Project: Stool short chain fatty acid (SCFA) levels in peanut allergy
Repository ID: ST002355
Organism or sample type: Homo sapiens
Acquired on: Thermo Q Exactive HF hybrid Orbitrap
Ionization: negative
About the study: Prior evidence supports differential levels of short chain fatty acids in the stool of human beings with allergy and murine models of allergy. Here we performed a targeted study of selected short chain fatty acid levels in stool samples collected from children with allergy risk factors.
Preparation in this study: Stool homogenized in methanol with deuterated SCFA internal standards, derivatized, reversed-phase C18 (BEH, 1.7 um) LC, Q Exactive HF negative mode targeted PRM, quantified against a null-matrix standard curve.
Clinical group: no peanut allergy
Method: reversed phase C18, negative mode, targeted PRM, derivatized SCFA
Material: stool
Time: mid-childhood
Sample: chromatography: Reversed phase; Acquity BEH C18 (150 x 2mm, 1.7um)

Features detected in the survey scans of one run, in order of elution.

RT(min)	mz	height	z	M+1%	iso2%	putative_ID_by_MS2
4.20	229.8736	3.3e4	-	-	-
4.22	215.0091	1.2e5	-	-	-
4.26	439.8879	5.7e4	-	-	-
4.26	164.9262	3.1e5	-	-	-
4.26	238.9311	1.7e5	-	-	-
4.27	228.9022	4.3e4	-	-	-
4.31	238.9310	1.6e5	-	-	-
4.34	248.9183	7.8e4	-	-	-
4.34	222.9150	5.7e4	-	-	-
4.35	238.9311	1.7e5	-	-	-
4.35	152.9773	1.5e5	-	-	-
4.35	181.9461	5.9e4	-	-	-
4.35	293.8844	4.6e4	-	-	-
4.38	334.9109	7.5e4	-	-	-
4.38	316.9055	3.3e4	-	-	-
4.39	302.8987	4.4e4	-	-	-
4.40	154.8973	3.6e4	-	-	-
4.40	496.2310	3.1e4	1	33	-
4.44	248.8995	4.2e4	-	-	-
4.46	197.0423	6.4e4	-	-	-
4.47	188.9066	7.9e4	-	-	-
4.50	433.8703	3.2e4	-	-	-
4.54	164.9262	3.2e5	-	-	-
4.56	157.0107	9.6e4	-	-	-
4.59	215.0091	7.1e4	-	-	-
4.72	441.0123	6.1e4	1	16	86
4.75	215.0091	6.9e4	-	-	-
4.75	210.0512	1.2e5	1	8	-
4.80	229.9871	3.9e4	-	-	-
5.01	238.9311	1.8e5	-	-	-
5.18	299.0548	1.3e5	-	-	-
5.18	301.0518	4.5e4	-	-	-
5.18	389.0243	3.2e4	-	-	-
5.18	361.0457	3.2e4	-	-	-
5.18	263.0782	3.4e6	1	12	1
5.18	331.0656	3.4e5	1	15	-
5.18	326.0738	2.0e5	1	13	-
5.18	321.0367	7.9e4	-	-	-
5.18	264.0756	4.9e4	-	-	-
5.18	393.0362	4.6e4	1	20	-
5.18	408.0006	4.3e4	-	-	-
5.18	348.0557	3.1e4	-	-	-
5.19	399.0529	9.7e4	1	15	-
5.19	361.0551	4.2e4	-	-	-
5.21	215.0091	3.7e4	-	-	-
5.30	294.1093	8.6e4	1	14	-
5.47	287.0630	5.4e4	-	-	-
5.47	224.0670	4.4e5	1	11	-
5.54	180.0404	1.5e6	1	8	-
5.54	243.0365	1.5e5	-	-	-
5.54	276.9316	3.9e4	-	-	-
5.54	248.0284	3.8e4	-	-	-
5.56	216.0174	8.8e4	-	-	-
5.67	197.1256	3.5e4	-	-	-
5.69	171.0652	7.3e4	-	-	-
5.70	153.0515	5.2e4	-	-	-
5.71	181.9164	3.5e4	-	-	-
5.71	226.9967	5.6e4	-	-	-
5.71	164.9464	2.0e5	-	-	-
5.71	311.0684	1.2e5	-	-	-
5.71	172.9401	6.7e4	-	-	-
5.71	293.9663	6.4e4	-	-	-
5.71	228.9022	3.8e4	-	-	-
5.72	295.9638	4.7e4	-	-	-
5.73	287.1073	4.3e4	-	-	-
5.73	327.1385	4.3e4	-	-	-
5.73	264.9341	3.6e4	-	-	-
5.73	260.0711	9.7e5	1	10	-
5.73	194.1043	1.7e5	1	10	-
5.73	409.9853	1.6e5	-	-	-
5.73	234.0491	5.3e4	-	-	-
5.73	154.0689	5.1e4	-	-	-
5.73	300.9315	5.1e4	-	-	-
5.73	372.9956	3.2e4	-	-	-
5.74	198.0721	4.4e5	1	8	-
5.74	243.0808	3.2e5	-	-	-
5.74	341.9978	1.5e5	-	-	-
5.74	295.0523	1.5e5	-	-	-
5.74	153.0516	7.9e4	-	-	-
5.74	159.0651	6.0e4	-	-	-
5.74	197.0748	4.3e7	1	9	1
5.74	233.0519	4.5e6	1	9	33
5.74	323.9373	5.8e4	-	-	-
5.74	321.9402	5.6e4	-	-	-
5.74	331.9692	5.6e4	-	-	-
5.74	299.0006	3.4e4	-	-	-
5.75	196.0688	4.1e5	-	-	-
5.75	395.1585	1.2e5	-	-	-
5.75	431.1352	1.1e5	1	20	-
5.75	178.0247	6.9e4	-	-	-
5.75	220.9652	4.9e4	-	-	-
5.75	333.9662	3.1e4	-	-	-
5.75	232.0302	7.9e5	-	-	-
5.75	206.9719	1.2e5	-	-	-
5.75	152.0453	8.8e4	-	-	-
5.75	292.0242	3.4e4	-	-	-
5.75	231.0302	3.1e4	-	-	-
5.75	322.9133	3.1e4	-	-	-
5.76	265.0630	1.9e5	-	-	-
5.76	392.1400	1.2e5	-	-	-
5.76	262.0440	1.0e5	-	-	-
5.76	295.0429	6.6e4	-	-	-
5.76	324.1197	3.7e4	-	-	-
5.76	425.0980	3.1e4	1	38	-
5.76	240.0620	1.5e5	1	17	-
5.76	292.0336	8.3e4	-	-	-
5.76	244.0841	4.4e4	-	-	-
5.77	195.0534	2.3e5	-	-	-
5.77	428.1164	9.8e4	-	-	-
5.77	406.9664	8.5e4	-	-	-
5.77	338.9789	6.6e4	-	-	-
5.77	430.1135	4.0e4	-	-	-
5.77	389.1213	3.5e4	-	-	-
5.77	433.1325	3.2e4	-	-	-
5.77	328.9504	3.0e4	-	-	-
5.77	194.0563	2.3e7	1	8	-
5.77	230.0331	2.4e6	1	9	-
5.77	257.0523	4.9e5	-	-	-
5.77	233.0336	8.2e4	-	-	-
5.77	318.9215	4.7e4	-	-	-
5.78	152.9773	1.5e5	-	-	-
5.78	151.0500	5.0e4	-	-	-
5.78	254.9260	4.9e4	-	-	-
5.78	290.9474	4.4e4	-	-	-
5.78	196.0605	1.2e5	-	-	-
5.78	258.0557	5.6e4	-	-	-
5.80	308.0495	5.9e4	-	-	-
5.80	197.1250	1.7e5	-	-	-
5.80	194.1035	1.5e5	-	-	-
5.80	240.9282	7.8e4	-	-	-
5.80	266.0665	3.8e4	-	-	-
5.81	227.0377	5.5e4	-	-	-
5.81	238.9311	2.0e5	-	-	-
5.81	191.9453	1.4e5	-	-	-
5.81	220.0608	1.1e5	1	12	-
5.82	197.1251	8.9e4	-	-	-
5.82	197.0423	4.4e4	-	-	-
5.82	165.0546	3.1e4	-	-	-
5.83	172.9403	6.1e4	-	-	-
5.83	232.9344	5.1e4	-	-	-
5.86	164.9464	1.7e5	-	-	-
5.87	305.0637	3.7e4	-	-	-
5.90	252.0985	4.2e4	-	-	-
5.92	215.8677	8.2e4	-	-	-
5.92	205.8389	9.3e4	-	-	-
5.92	207.8359	8.8e4	-	-	-
5.95	217.8648	5.7e4	-	-	-
5.96	341.0886	4.7e4	1	20	-
5.97	291.0732	4.4e4	1	15	-
5.97	337.0786	3.1e4	-	-	-
5.98	354.0687	3.7e4	-	-	-
6.10	266.0779	5.2e4	1	15	-
6.11	233.9531	3.3e5	1	7	9
6.15	154.0133	1.6e5	1	7	-
6.17	321.1134	1.2e5	1	12	-
6.17	419.0120	5.5e4	1	14	73
6.24	257.0676	1.6e5	1	13	-
6.26	215.0091	3.1e4	-	-	-
6.45	285.0799	4.2e4	-	-	-
6.46	171.0652	9.8e4	-	-	-
6.60	257.1026	3.4e4	-	-	-
6.64	211.0456	3.4e4	-	-	-
6.65	309.9630	3.3e4	-	-	-
6.67	266.1143	1.0e5	-	-	-
6.68	173.0809	6.8e4	-	-	-
6.71	243.1232	3.3e4	-	-	-
6.79	229.1075	6.4e4	-	-	-
6.85	206.0564	8.5e4	1	14	-
6.87	187.0966	1.8e5	-	-	-
6.88	213.1596	2.6e5	-	-	-
6.89	325.1169	4.1e4	-	-	-
6.89	339.9655	4.4e4	-	-	-
6.89	170.0972	4.1e4	-	-	-
6.90	311.9922	6.5e4	-	-	-
6.90	259.1092	4.4e5	1	13	-
6.90	427.2149	2.7e5	1	24	-
6.90	463.1919	2.2e5	1	26	35
6.90	358.0262	1.4e5	1	10	-
6.90	303.1355	5.7e4	-	-	-
6.91	213.1032	5.9e7	1	10	1
6.91	249.0803	6.6e6	1	9	31
6.91	276.0993	1.3e6	1	10	-
6.91	214.1005	6.6e5	1	8	-
6.91	281.0911	2.6e5	1	11	-
6.91	426.0137	1.8e5	-	-	-
6.91	248.0741	1.8e5	-	-	-
6.91	309.9942	1.1e5	-	-	-
6.91	347.9973	5.9e4	-	-	-
6.91	416.1321	3.3e4	-	-	-
6.91	311.0806	1.5e5	1	13	-
6.91	327.0966	1.2e5	-	-	-
6.91	250.0777	8.4e4	-	-	-
6.91	337.9687	5.3e4	-	-	-
6.91	275.0932	5.0e4	-	-	-
6.91	343.1666	4.8e4	-	-	-
6.91	440.8884	4.0e4	-	-	-
6.91	389.0240	3.4e4	-	-	-
6.92	212.0973	1.7e6	-	-	-
6.92	315.0290	6.2e4	-	-	-
6.92	297.0797	5.2e4	-	-	-
6.92	311.0713	7.1e4	-	-	-
6.92	172.9402	6.3e4	-	-	-
6.93	329.1424	6.4e4	-	-	-
6.93	250.0711	5.9e4	-	-	-
6.93	295.0794	4.4e4	-	-	-
6.93	191.9453	1.3e5	-	-	-
6.93	422.1839	1.2e5	1	16	-
6.94	458.1604	8.8e4	1	19	38
6.95	342.9658	3.6e4	-	-	-
6.95	208.0720	2.1e7	1	10	1
6.95	244.0489	2.2e6	1	10	30
6.96	209.0693	2.2e5	-	-	-
6.96	254.0777	1.2e5	1	13	-
6.96	276.0597	1.0e5	-	-	-
6.96	306.0493	6.2e4	-	-	-
6.96	417.1524	4.2e4	-	-	-
6.97	271.0681	5.6e5	1	10	-
6.97	420.9823	7.8e4	-	-	-
6.97	210.0787	7.8e4	-	-	-
6.97	322.0651	5.6e4	-	-	-
6.97	453.1291	4.9e4	-	-	-
6.97	304.9629	5.8e4	-	-	-
6.97	172.9403	5.6e4	-	-	-
6.97	352.9947	4.8e4	-	-	-
6.97	197.9393	3.8e4	-	-	-
6.98	306.9607	4.2e4	-	-	-
7.03	197.0751	1.1e5	-	-	-
7.04	206.9719	1.0e5	-	-	-
7.05	442.1475	4.3e4	1	20	-
7.06	205.8389	6.2e4	-	-	-
7.06	207.8359	6.0e4	-	-	-
7.06	215.8677	5.8e4	-	-	-
7.06	217.8648	4.2e4	-	-	-
7.10	287.0440	3.3e4	-	-	-
7.11	319.0792	4.3e4	-	-	-
7.14	241.0534	1.4e5	-	-	-
7.18	228.0952	4.0e4	-	-	-
7.20	409.0761	1.1e5	-	-	-
7.20	387.0943	3.9e4	-	-	-
7.20	341.0886	7.8e5	1	18	2
7.21	377.0653	8.5e4	1	18	32
7.25	227.0918	3.0e5	-	-	-
7.27	343.1216	5.4e4	-	-	-
7.32	163.8963	3.7e4	-	-	-
7.33	329.1424	1.1e5	1	19	8
7.34	260.0438	4.7e5	1	9	-
7.34	306.0493	2.9e5	1	11	-
7.34	296.0204	6.7e4	-	-	-
7.34	323.0394	3.3e4	-	-	-
7.40	299.0954	4.8e4	-	-	-
7.44	272.0344	2.4e5	1	11	5
7.47	210.0512	6.2e4	-	-	-
7.50	321.1914	5.3e4	-	-	-
7.65	220.0720	4.5e4	-	-	-
7.75	220.0721	9.2e4	1	11	-
7.81	265.9253	1.0e5	1	8	13
7.86	341.1423	3.8e4	-	-	-
7.87	327.1267	7.1e4	-	-	-
7.88	280.0934	6.4e4	1	15	-
7.90	223.0944	3.2e4	-	-	-
7.90	201.1123	1.6e5	-	-	-
7.95	277.0461	3.7e5	1	14	-
7.95	173.9953	1.0e5	1	8	33
8.02	225.1656	2.4e5	-	-	-
8.02	300.0985	2.2e5	1	15	-
8.02	228.1249	7.1e4	-	-	-
8.03	222.0878	1.3e5	-	-	-
8.03	343.1580	1.2e5	1	23	-
8.05	313.1112	9.6e4	1	20	-
8.05	317.0029	3.5e4	-	-	-
8.05	264.0776	5.0e4	-	-	-
8.05	361.0818	3.4e4	-	-	-
8.05	305.0330	3.4e4	-	-	-
8.06	225.1064	1.1e8	1	11	-
8.06	261.0834	1.2e7	1	10	32
8.06	288.1024	2.0e6	1	11	-
8.06	226.1039	1.1e6	1	12	6
8.06	271.1123	6.5e5	1	13	-
8.06	487.1978	4.5e5	1	21	32
8.06	438.0165	2.6e5	1	18	-
8.06	370.0290	1.7e5	-	-	-
8.06	339.0995	1.3e5	1	21	-
8.06	262.0809	1.2e5	-	-	-
8.06	323.0744	9.9e4	-	-	-
8.06	323.9950	7.6e4	-	-	-
8.06	360.0005	6.7e4	-	-	-
8.06	355.1698	6.2e4	-	-	-
8.06	260.0771	5.9e4	-	-	-
8.06	315.1386	5.8e4	-	-	-
8.06	343.0425	5.6e4	-	-	-
8.06	329.0273	4.0e4	-	-	-
8.06	248.9087	3.1e4	-	-	-
8.06	289.0994	3.1e4	-	-	-
8.06	362.9406	3.1e4	-	-	-
8.07	451.2212	9.3e5	1	22	3
8.07	293.0942	5.8e5	1	11	-
8.07	224.1005	4.3e5	-	-	-
8.07	327.0320	7.4e4	-	-	-
8.07	182.1003	5.1e4	-	-	-
8.07	307.0309	3.2e4	-	-	-
8.07	323.0836	2.4e5	1	13	-
8.07	321.9973	1.1e5	-	-	-
8.07	427.9876	3.7e4	-	-	-
8.07	448.2024	3.2e4	-	-	-
8.07	209.1114	3.2e4	-	-	-
8.08	206.9719	1.3e5	-	-	-
8.08	351.9686	4.4e4	-	-	-
8.09	222.0879	2.7e6	1	10	-
8.09	158.9774	2.2e5	-	-	-
8.09	444.1268	8.2e4	1	18	-
8.10	258.0646	2.7e5	1	12	32
8.11	285.0836	6.6e4	-	-	-
8.11	223.0850	3.1e4	-	-	-
8.12	207.8360	3.4e4	-	-	-
8.13	205.8388	3.4e4	-	-	-
8.14	229.1314	2.4e5	1	11	-
8.14	311.0955	8.3e4	-	-	-
8.14	290.0367	4.3e4	-	-	-
8.14	266.9233	4.2e4	-	-	-
8.14	265.1086	3.1e4	-	-	-
8.15	254.0600	2.4e5	1	10	-
8.15	170.9431	1.5e5	-	-	-
8.16	225.0458	5.7e5	-	-	-
8.16	349.9715	7.4e4	-	-	-
8.16	317.0030	3.4e4	-	-	-
8.16	351.9686	3.3e4	-	-	-
8.17	446.9053	8.9e4	-	-	-
8.17	355.1698	5.6e4	-	-	-
8.17	264.0776	3.9e4	-	-	-
8.17	289.0995	3.3e4	-	-	-
8.18	261.0834	8.7e6	1	11	34
8.18	226.1039	8.1e5	1	11	8
8.18	271.1123	7.7e5	1	12	-
8.18	451.2213	6.9e5	1	19	-
8.18	293.0943	3.9e5	1	15	-
8.18	487.1979	3.2e5	1	24	33
8.18	339.0996	1.3e5	1	17	-
8.18	343.0426	6.5e4	-	-	-
8.18	360.0005	6.0e4	-	-	-
8.18	361.0818	3.5e4	-	-	-
8.18	311.9340	3.5e4	-	-	-
8.18	225.1064	8.4e7	1	10	-
8.18	288.1025	1.7e6	1	11	-
8.18	370.0290	1.8e5	1	15	-
8.18	329.0273	3.3e4	-	-	-
8.19	224.1004	2.4e5	-	-	-
8.19	323.0836	2.0e5	1	13	-
8.19	315.1386	6.9e4	-	-	-
8.19	323.0053	3.5e4	-	-	-
8.19	448.2024	3.1e5	1	23	-
8.19	438.0165	2.2e5	1	20	-
8.19	268.0934	1.8e5	-	-	-
8.19	170.9431	1.3e5	-	-	-
8.19	191.9453	1.3e5	-	-	-
8.19	262.0810	8.7e4	-	-	-
8.19	327.0320	7.9e4	-	-	-
8.19	323.0744	6.9e4	-	-	-
8.19	320.0648	5.4e4	-	-	-
8.19	182.1003	4.2e4	-	-	-
8.19	152.0453	3.9e4	-	-	-
8.19	182.9764	3.0e4	-	-	-
8.20	223.0850	2.1e5	-	-	-
8.20	484.1791	1.5e5	1	30	28
8.20	367.0102	4.5e4	-	-	-
8.20	259.0618	3.3e4	-	-	-
8.20	222.0879	2.2e7	1	11	1	C10H12N3O3-
8.20	206.9719	1.2e5	-	-	-
8.20	290.0755	1.1e5	-	-	-
8.20	434.9977	6.6e4	-	-	-
8.20	403.1004	3.7e4	-	-	-
8.21	258.0647	2.2e6	1	12	33	C10H13ClN3O3-
8.21	445.1836	4.1e4	-	-	-
8.22	285.0836	4.9e5	-	-	-
8.22	318.9786	4.0e4	-	-	-
8.22	262.9113	3.8e4	-	-	-
8.22	178.9767	1.3e5	-	-	-
8.22	336.0809	5.0e4	-	-	-
8.22	458.1426	1.3e5	1	24	-
8.23	170.9432	1.5e5	-	-	-
8.23	286.0870	5.9e4	-	-	-
8.27	217.8648	3.3e4	-	-	-
8.27	163.8962	3.3e4	-	-	-
8.30	325.0938	7.2e5	1	17	1	C16H13N4O4-
8.30	228.1598	3.7e4	1	16	-
8.31	393.0814	8.7e4	1	18	-
8.31	313.1112	5.3e4	1	18	-
8.34	323.0566	3.8e4	-	-	-
8.34	255.0692	3.3e5	1	14	5
8.38	357.1373	1.2e5	-	-	-
8.38	275.9182	6.9e4	-	-	-
8.47	343.1580	2.9e5	1	19	6
8.47	411.1455	3.4e4	-	-	-
8.47	300.0985	1.0e6	1	16	1
8.47	346.1039	7.3e5	1	17	1
8.47	363.0943	4.3e5	1	17	-
8.47	336.0753	3.1e5	1	17	32
8.47	368.0858	1.2e5	1	18	-
8.47	414.0914	7.2e4	1	21	-
8.50	205.8388	5.2e4	-	-	-
8.52	207.8359	4.9e4	-	-	-
